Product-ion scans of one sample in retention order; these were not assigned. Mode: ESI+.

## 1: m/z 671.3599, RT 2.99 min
229.1535=100;671.3585=96;309.1602=93;302.1321=74;443.2090=64
285.1057=53;415.2149=42;134.0967=26;303.1353=21;310.1612=19
444.2113=19;416.2223=18;391.2169=15;301.1516=14;228.1707=14
393.2258=14;281.1664=13;331.1444=12;282.1692=12;445.2140=12
218.1072=11;231.0602=11;345.1707=11;363.1271=11;225.0896=11
361.1607=11;261.1360=10;184.0409=10

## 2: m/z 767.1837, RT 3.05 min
383.0991=100;385.0974=99;244.0167=33;242.0184=32;384.1010=31
386.0990=22;355.1026=16;357.1007=15;198.9755=12;200.9736=10
310.0804=4;312.0787=4;241.0099=3;184.1205=3;243.0146=3
358.1027=3;356.1047=3;245.0189=2;387.0999=2

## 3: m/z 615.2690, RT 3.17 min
612.4365=100;613.4406=77;168.1008=24;334.1765=21;140.1077=19
195.1026=15;615.2699=14;230.0002=13;486.7739=12;283.1532=12
207.0995=12;188.1092=11;228.0045=10;306.1826=9;594.4332=9
141.1122=8;165.0876=8;478.2597=8;224.0995=8;335.1782=8
177.0883=8;251.1368=7;479.0886=7;613.2636=7;393.2029=7
509.2678=7;585.3192=7;134.0954=6

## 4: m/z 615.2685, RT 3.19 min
612.4353=100;613.4396=94;140.1066=34;168.1020=34;615.2694=25
195.1009=25;283.1520=21;334.1756=21;436.2388=17;207.0990=17
307.1927=16;229.9987=15;486.7652=15;478.2532=15;594.4274=15
228.0021=14;177.0879=14;223.1304=13;251.1416=13;509.2643=12
224.1037=11;188.1057=11;237.1090=10;447.2527=10;186.1126=9
285.1664=9;165.0889=9;408.2467=9

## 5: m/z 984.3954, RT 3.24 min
513.2160=100;228.1714=86;786.3848=62;302.1333=40;285.1059=39
514.2201=39;211.1449=37;183.1480=35;559.2205=34;768.3747=33
787.3872=32;769.3589=27;426.1790=24;531.2287=23;541.2116=21
770.3716=18;967.3779=16;751.3445=14;229.1661=13;515.2162=12
560.2225=10;984.4080=8;184.1501=8;532.2356=8;427.1780=8
561.2230=7;752.3505=6;408.1695=6

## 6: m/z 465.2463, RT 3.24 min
465.2455=100;261.1302=96;262.1348=23;134.0974=18;337.1547=10
171.0808=9;463.2724=8;244.0120=7;143.0868=7;385.0986=7
165.0865=6;282.1841=6;181.1271=6;419.2071=6;448.2354=6
229.1214=6;105.0727=6;202.1226=6;171.1154=5;132.0884=5
289.1978=5;120.0802=5;121.0622=5;123.0405=5;176.0836=5
233.1526=5;184.1332=4;239.1496=4

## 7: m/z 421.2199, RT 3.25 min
421.2177=100;419.2336=27;217.1047=26;109.1019=9;283.1515=9
188.1077=9;127.0767=9;286.1237=9;290.1313=9;105.0713=8
190.1250=8;389.1895=7;218.1063=7;403.2196=6;159.1147=6
153.0435=6;137.0460=6;183.0849=6;135.0764=5;193.1012=5
117.0720=5;177.0959=5

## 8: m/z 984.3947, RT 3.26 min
513.2182=100;228.1707=90;302.1318=63;183.1483=52;786.3829=45
514.2183=41;768.3737=39;769.3717=36;211.1431=35;787.3853=25
531.2267=22;285.1075=22;426.1817=22;229.1743=20;559.2244=19
541.2095=17;408.1719=16;515.2166=13;757.2267=13;770.3668=13
984.3861=11;184.1544=11;751.3512=10;303.1352=10;968.3851=10
286.1096=10;427.1770=9;532.2311=8

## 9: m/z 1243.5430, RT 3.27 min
334.1742=100;168.1019=59;436.2433=29;140.1058=21;335.1784=20
519.2818=15;1243.5372=14;437.2477=13;224.1021=13;479.0868=12
447.2565=12;1241.5479=11;481.0932=11;632.3663=10;223.1438=9
169.1040=7;633.3723=7;352.1876=6;791.3270=6;241.1554=6
292.1687=5;251.1398=5;465.2683=5;1229.5258=5;419.2734=5
592.1740=5;482.0941=5;809.3094=5

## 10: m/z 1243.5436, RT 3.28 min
334.1763=100;168.1018=62;436.2421=55;140.1065=34;335.1790=31
1243.5344=23;224.1040=17;1241.5413=16;519.2802=16;223.1431=15
479.0929=15;251.1394=13;481.0878=13;633.3708=11;408.2478=10
437.2461=10;447.2542=9;409.2506=9;632.3661=9;352.1876=9
1227.5251=9;480.0936=9;225.1071=8;482.0957=7;808.3132=7
520.2803=7;465.2737=7;1229.5276=7

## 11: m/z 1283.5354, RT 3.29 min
1283.5350=100;1281.5349=78;168.1015=19;1243.5293=19;436.2400=19
334.1738=17;1097.4147=13;229.1538=11;1098.4320=10;650.2495=10
651.2653=9;650.7540=9;196.1063=8;519.2881=8;633.3591=8
809.3405=8;513.2116=7;1099.4241=7;224.1016=7;810.3463=7
808.3049=6;1096.4443=6;649.2540=6;1244.5516=6;169.1046=6
522.2918=6;1245.5419=6;557.7011=5

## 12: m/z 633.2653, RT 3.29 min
622.2766=100;140.1068=76;168.1019=66;622.7757=56;621.2745=50
334.1765=41;621.7783=36;229.9987=34;228.0024=25;224.1026=19
436.2434=18;493.7788=18;623.2773=16;251.1396=12;447.2577=10
113.0707=10;186.1126=10;465.2677=10;335.1784=10;352.1875=9
494.2814=9;608.2775=8;608.7784=8;141.1097=8;481.0895=7
565.7531=6;607.2767=6;280.1645=6

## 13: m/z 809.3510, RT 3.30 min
809.3509=100;807.4808=85;791.3384=76;792.3421=31;678.2557=24
622.2703=22;535.1975=22;680.2645=15;679.2601=13;793.3420=13
465.1972=12;536.2073=12;622.7771=11;224.0983=11;515.2259=10
621.2767=10;140.1083=10;632.7530=9;581.2033=9;187.1481=9
193.0792=9;621.7827=9;302.1344=8;254.1465=8;608.2612=8
356.1765=8;134.0943=8;580.2546=7

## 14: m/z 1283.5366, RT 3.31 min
1283.5371=100;1281.5327=68;168.1025=16;1243.5374=14;334.1754=13
1244.5509=12;436.2455=10;632.3640=10;1098.4342=10;633.3779=8
229.1574=8;1281.7064=8;787.3683=8;556.6946=7;335.1802=7
481.0924=7;1097.4393=7;519.2789=6;437.2487=6;514.1968=6
1096.4219=6;482.1056=6;1059.4523=6;447.2631=5;808.3055=5
531.2247=5;650.2478=5;557.6921=5

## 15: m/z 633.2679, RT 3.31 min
622.2771=100;168.1022=67;622.7761=63;140.1068=60;621.2770=50
334.1748=39;229.9996=35;228.0008=34;621.7784=31;436.2438=23
493.7817=21;623.2792=21;224.1033=19;608.2786=16;607.2780=12
494.2803=12;352.1881=10;186.1125=10;251.1380=10;335.1800=10
223.1447=10;437.2457=8;623.7802=8;369.0242=8;465.2700=8
231.0040=7;324.1923=7;345.7123=7

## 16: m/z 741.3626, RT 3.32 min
285.1068=100;559.2202=88;302.1328=76;513.2151=72;183.1481=57
656.2726=49;229.1515=24;560.2252=23;514.2205=21;541.2069=19
231.0582=18;657.2770=16;532.2333=15;612.2797=14;303.1324=13
658.2794=13;391.1978=12;531.2288=12;286.1063=9;561.2202=9
184.1522=8;367.1571=8;232.0728=8;184.0996=8;298.1571=8
394.1432=8;111.0435=7;259.1046=7

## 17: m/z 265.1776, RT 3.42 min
265.1772=100;203.1817=10;161.0578=7;137.0974=6;263.1735=6
149.1011=4

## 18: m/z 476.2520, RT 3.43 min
476.2515=100;255.1095=14;244.1367=12;97.0620=8;153.0592=8
161.1360=8;163.0757=7;165.1629=7;473.2383=7;399.1087=7
265.1647=7;159.0813=7;315.1888=6;182.0931=6;473.3095=5
190.1246=5;139.1103=5;184.0385=4;177.0903=4;200.1181=4
252.1492=4;458.2577=4;285.1260=4;457.3399=4;189.1594=4
217.1002=4

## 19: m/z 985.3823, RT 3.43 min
513.2162=100;229.1555=49;302.1315=35;541.2116=31;285.1049=31
228.1689=22;757.2305=19;514.2215=17;770.3602=17;542.2105=14
515.2195=13;769.3605=12;768.3671=12;211.1428=10;758.2338=10
771.3641=10;230.1570=9;183.1485=8;985.3779=8;286.1072=8
512.2353=7;739.2085=7;543.2141=6;540.2289=5;773.3669=5
967.3586=5;164.1077=5;565.3467=5

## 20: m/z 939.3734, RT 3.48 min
513.2158=100;302.1335=53;183.1486=39;285.1049=33;229.1539=31
541.2122=29;854.2870=22;757.2359=21;514.2189=19;713.2083=15
542.2139=15;638.2568=14;303.1345=14;286.1092=12;723.3447=12
515.2221=12;639.2689=12;769.3502=11;758.2427=11;855.2829=9
105.0676=9;667.1996=8;694.2109=8;304.1338=7;836.2759=7
383.0970=7;714.2079=6;742.3721=6

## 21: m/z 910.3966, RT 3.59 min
304.1486=100;910.4024=63;682.2441=36;229.1558=27;233.0755=27
654.2501=24;907.5738=22;305.1540=20;655.2549=15;683.2509=14
560.2922=13;194.1150=13;230.1579=11;287.1195=11;333.2132=11
546.1542=10;417.2316=10;908.5607=9;333.1086=9;239.1361=8
351.1174=7;656.2591=7;332.1477=7;244.0253=6;333.1533=6
119.0845=6;285.1056=6;636.2651=6

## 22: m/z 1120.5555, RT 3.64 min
244.1335=100;245.1369=20;1120.5557=13;859.4213=8;860.4218=5
766.3658=4;877.4286=4;401.1631=4;1102.5470=4;463.1859=4
1105.5031=3;861.4327=3;430.1951=3;411.1515=3;765.3669=2
464.1842=2;162.0927=2

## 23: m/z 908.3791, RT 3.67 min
229.1543=100;285.1047=57;680.2325=43;682.2422=38;302.1340=36
908.3788=25;681.2347=23;304.1491=21;558.2736=21;303.1355=20
652.2271=19;654.2565=19;231.0570=15;286.1096=14;183.1490=12
330.1306=11;239.1390=10;230.1610=10;305.1056=10;305.1533=10
559.2880=9;683.2549=9;333.0977=8;723.2323=8;415.2178=7
244.1350=7;684.2534=7;560.2892=7

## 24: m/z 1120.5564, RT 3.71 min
244.1337=100;245.1364=14;1120.5479=10;859.4191=6;877.4203=4
401.1649=3;244.1777=3;878.4312=3;429.1937=2;861.4206=2
241.1374=2;462.2586=2

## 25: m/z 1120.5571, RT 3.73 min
244.1342=100;245.1366=20;1120.5551=17;859.4242=6;190.0864=5
878.4332=5;860.4336=4;1102.5466=4;877.4304=3;246.1417=3
231.1161=3;156.0992=3;1104.5444=2;262.1396=2;401.1769=2

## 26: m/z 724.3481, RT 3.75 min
229.1552=100;468.2076=18;230.1583=16;285.1052=14;496.2017=12
724.3511=11;340.1331=11;302.1315=7;469.2110=6;286.1112=5
485.2627=4;594.2762=4;303.1349=4;341.1351=4;497.1992=3
405.1895=3;105.0715=3;184.0429=3;149.1012=3;268.1172=3
166.0300=3;170.0941=3;337.1596=3;209.1159=3;552.3223=2
395.2651=2;183.1570=2;181.1214=2

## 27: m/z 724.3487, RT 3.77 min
229.1546=100;285.1057=16;340.1343=16;468.2068=16;230.1583=11
496.1967=11;485.2699=11;724.3483=9;469.2137=6;302.1314=6
335.1866=5;286.1071=4;405.1963=4;594.2650=3;322.1224=3
231.0560=3;433.1849=3;191.0821=2;168.0495=2;450.1855=2
497.2132=2;486.2797=2;121.1006=2;470.2168=2;145.0990=2
193.0986=2;207.0960=2;595.2708=2

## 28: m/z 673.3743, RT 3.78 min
335.1827=100;336.1874=56;359.2172=55;357.2029=40;360.2236=28
207.0983=24;358.2077=18;177.0873=17;361.2337=16;671.2769=16
283.1523=13;337.1850=12;673.3657=10;671.3718=9;267.1625=9
363.1703=8;363.2121=8;133.0982=7;203.1766=7;367.1798=6
303.1667=6;338.2688=6;362.2375=6;295.1171=6;670.3831=6
357.1580=5;285.1089=5;247.1360=5

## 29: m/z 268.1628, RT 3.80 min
137.0599=100;249.1486=74;138.0647=13;221.1539=12;109.0652=11
250.1501=10;203.1412=9;231.1362=9;213.1266=8;185.1312=6
111.0424=6;151.0746=5;107.0854=4;125.0608=4;175.1473=4
222.1549=3;251.1941=3;165.0900=3;149.0953=3;176.1462=3
95.0838=3;110.0690=3;161.0962=3;214.1284=3;109.1012=3
119.0888=3;138.0983=3;156.0942=3

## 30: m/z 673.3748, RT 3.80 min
335.1823=100;358.2072=35;336.1842=32;357.2048=29;359.2179=29
361.2343=15;337.1888=7;207.0988=7;671.2812=7;249.1488=6
360.2251=5;363.2136=5;283.1478=5;362.2422=4;539.2376=4
365.2430=4;337.2291=4;673.3795=3;177.0873=3;364.2496=3
671.3865=3;659.3895=3;203.1464=3;250.1438=3;345.2040=3
285.1046=2;363.1715=2;299.1093=2

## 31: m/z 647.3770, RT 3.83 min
335.1838=100;336.1871=20;357.2050=15;333.2039=8;337.2371=8
358.2090=5;337.1923=5;336.2219=4;359.2203=4;250.1474=4
309.2091=3;644.2782=3;145.1004=3;305.2114=3;181.1197=3
207.1413=3;334.2069=3;301.1765=3;404.2332=2;551.3129=2
315.1901=2;645.3842=2;189.0922=2;363.2038=2;645.2968=2

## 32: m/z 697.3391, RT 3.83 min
229.1552=100;441.1962=34;697.3359=17;340.1335=16;230.1576=13
469.1891=11;442.1961=11;322.1217=8;470.1946=5;341.1331=5
437.1946=4;443.1945=4;423.1878=3;342.1319=2;566.2443=2
134.0967=2;231.1569=2

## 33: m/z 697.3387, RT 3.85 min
229.1550=100;441.1957=39;340.1329=21;697.3394=16;469.1903=12
230.1572=12;442.1980=12;322.1225=7;470.1906=6;183.1487=5
341.1366=4;437.1941=3;566.2468=3;337.1599=3;231.1605=2
438.1949=2

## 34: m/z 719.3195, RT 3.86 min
719.3185=100;463.1789=47;437.1938=45;405.2575=29;606.2341=20
464.1819=16;403.2559=13;509.1844=11;438.1949=11;134.0953=9
358.2117=8;381.2599=7;609.2376=7;119.0851=7;465.1734=7
335.1820=7;431.2431=6;717.5505=6;373.1917=6;492.1750=6
391.2034=6;491.1714=6;607.2473=6;147.1196=6;229.1540=6
161.1275=6;177.0867=5;406.2686=5

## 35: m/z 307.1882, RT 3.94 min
307.1871=100;305.1730=46;195.1250=26;174.0942=25;231.1331=25
291.1982=25;221.1382=24

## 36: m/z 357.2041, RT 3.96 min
357.2039=100;279.1260=5;161.1345=4;281.2062=4;355.1868=4
155.0848=3;341.2143=3;117.0680=3;297.1089=3;302.2224=3
195.1187=2;203.1039=2;297.1350=2;105.0694=2

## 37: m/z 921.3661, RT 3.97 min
229.1549=100;513.2152=83;302.1324=68;541.2122=47;285.1057=40
769.3608=32;694.2111=31;514.2183=23;303.1351=22;770.3614=19
230.1543=15;695.2101=15;542.2150=15;515.2223=11;286.1109=11
696.2136=10;183.1512=10;287.1087=8;231.0583=7;184.0446=6
771.3542=6;304.1341=5;540.2289=5;666.2178=5;693.2173=5
132.1023=5;512.2249=5;638.2623=5

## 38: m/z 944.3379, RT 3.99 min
791.3401=100;792.3426=40;793.3438=19;485.2727=18;678.2491=13
944.3395=13;535.1979=12;302.1280=10;794.3506=10;229.1548=9
285.1031=8;514.2167=8;513.2175=7;302.2373=5;481.3210=5
486.2732=5;301.2374=5;541.2061=5;183.1495=5;679.2563=4
304.1480=4;691.2122=4;515.2214=4;487.2766=4;542.2205=4
580.2441=4;855.2907=4;303.1348=4

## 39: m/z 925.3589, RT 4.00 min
229.1548=100;513.2160=74;302.1321=52;541.2123=41;285.1053=38
694.2107=35;769.3578=25;514.2192=23;542.2132=18;230.1568=14
695.2125=13;770.3636=12;922.3580=11;303.1358=10;515.2182=7
696.2094=7;923.3622=6;771.3571=6;286.1093=6;543.2131=4
184.0422=3;394.1446=3;231.0578=3;304.1325=3;287.1026=2
495.2045=2;183.1492=2;697.2103=2

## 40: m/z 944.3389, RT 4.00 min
791.3409=100;792.3426=45;793.3408=15;944.3380=11;535.1970=11
678.2519=9;229.1546=6;485.2700=5;679.2599=5;563.1908=5
513.2156=4;514.2142=4;580.2510=3;302.1321=3;536.2007=3
515.2144=3;807.3004=2;794.3438=2

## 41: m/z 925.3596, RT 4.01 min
229.1547=100;513.2164=95;541.2116=55;302.1326=53;694.2099=43
285.1057=41;769.3574=31;514.2189=30;695.2140=18;770.3609=17
542.2128=17;922.3567=15;230.1576=14;303.1342=11;923.3590=11
515.2161=9;286.1083=8;696.2100=7;543.2109=6;771.3600=5
666.2137=4;231.0585=4;184.0429=3;495.2041=3;304.1312=3
287.1033=2;183.1484=2;516.2169=2

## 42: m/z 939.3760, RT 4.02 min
791.3388=100;513.2166=63;229.1535=31;302.1320=29;514.2163=23
285.1014=19;542.2091=16;922.3549=16;183.1470=14;230.1571=14
769.3588=13;541.2128=13;678.2496=12;695.2085=12;535.1990=11
638.2565=11;694.2120=10;770.3658=9;303.1360=8;287.1032=8
923.3563=7;757.2379=7;515.2230=7;807.3010=6;924.3590=6
854.2812=6;809.3128=6;312.1306=6

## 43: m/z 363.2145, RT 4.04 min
363.2142=100;361.2350=10;157.1015=5;347.2534=5;130.1595=5
121.1038=4;324.1162=4;121.0645=3;317.2562=3;325.1577=3
199.0681=3

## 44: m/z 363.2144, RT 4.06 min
363.2147=100;147.1173=10;361.2360=9;233.1304=6;105.0707=6
325.1458=5;361.1890=4;130.1578=4

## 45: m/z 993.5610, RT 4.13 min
993.5648=100;790.3477=16;513.2152=13;791.3517=11;792.3562=7
211.1067=7;791.3655=7;302.1295=7;211.1454=6;535.2918=6
990.3740=5;190.1307=5;147.0803=4;991.3907=4;183.1467=4
263.1485=4;451.1778=4

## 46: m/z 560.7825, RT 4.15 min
244.1329=100;134.0964=57;560.7821=44;462.2591=29;429.1981=17
262.1453=15;316.1565=14;245.1368=12;401.1997=12;100.1108=12
162.0880=9;128.1055=9;332.1407=9;429.1568=8;241.1349=8
231.1141=7;330.1548=7;551.7715=7;552.2772=7;316.6580=7
349.1809=7;105.0709=7;383.1563=6;293.2498=6;366.1344=6
190.0864=6;558.4206=6;291.1902=6

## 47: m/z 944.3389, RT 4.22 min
791.3376=100;792.3421=39;942.3974=19;793.3423=17;944.3353=17
535.1969=14;563.1978=12;302.1433=8;513.2166=8;580.2389=7
463.2657=7;678.2462=7;679.2695=7;229.1503=6;543.2038=6
540.2617=6;542.2188=5;794.3510=5;899.3815=5;536.1991=5
590.2409=5;244.1297=5

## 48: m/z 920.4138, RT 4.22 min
229.1543=100;513.2156=86;302.1315=61;769.3558=48;541.2094=46
694.2097=40;285.1062=37;920.4174=28;514.2177=23;476.1966=15
542.2111=13;695.2137=13;303.1335=12;770.3609=11;230.1591=9
183.1494=9;231.0576=9;771.3580=8;448.2022=7;664.2032=6
166.0322=6;172.1145=6;184.0431=6;696.2082=6;286.1095=5
543.2201=5;458.1830=5;287.1009=5

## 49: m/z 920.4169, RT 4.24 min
229.1547=100;513.2161=89;541.2104=68;302.1329=64;920.4180=60
694.2084=59;285.1064=49;769.3567=30;514.2191=26;542.2081=21
458.1890=18;476.1967=18;417.2268=17;304.1437=17;695.2130=17
770.3688=16;303.1354=15;448.1991=15;315.1848=15;172.1108=14
344.1088=13;334.1227=12;230.1565=11;286.1095=11;515.2128=11
231.0595=11;771.3594=11;666.2122=10

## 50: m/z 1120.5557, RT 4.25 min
244.1330=100;1120.5502=16;245.1363=14;859.4249=6;877.4290=5
878.4324=4;429.1974=4;401.1724=4;487.2946=3;860.4259=3
244.1819=3;244.0873=3;931.4736=3;879.4185=3;1103.5431=3
260.1329=3;259.1390=2

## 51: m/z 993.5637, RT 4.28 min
993.5615=100;302.1321=32;451.1743=31;183.1506=31;513.2162=23
211.1450=20;991.3802=19;408.1742=16;514.2231=12;452.1794=11
453.1747=10;792.3665=9;285.1040=7;681.3705=7;542.2224=7
790.3555=6;184.1527=6;541.2022=6;487.2910=6;593.3508=5
973.5955=5;149.0951=5;736.2280=5;990.3668=5;440.1346=5
540.2538=5;990.4279=5

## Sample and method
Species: Cyanobacteria
Acquired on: maXis
Study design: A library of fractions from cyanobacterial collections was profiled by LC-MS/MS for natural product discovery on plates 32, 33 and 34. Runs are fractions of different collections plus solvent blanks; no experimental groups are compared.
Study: Cyanobacteria Plate 32 33 34
Tags: cyanobacterial extracts
Accession: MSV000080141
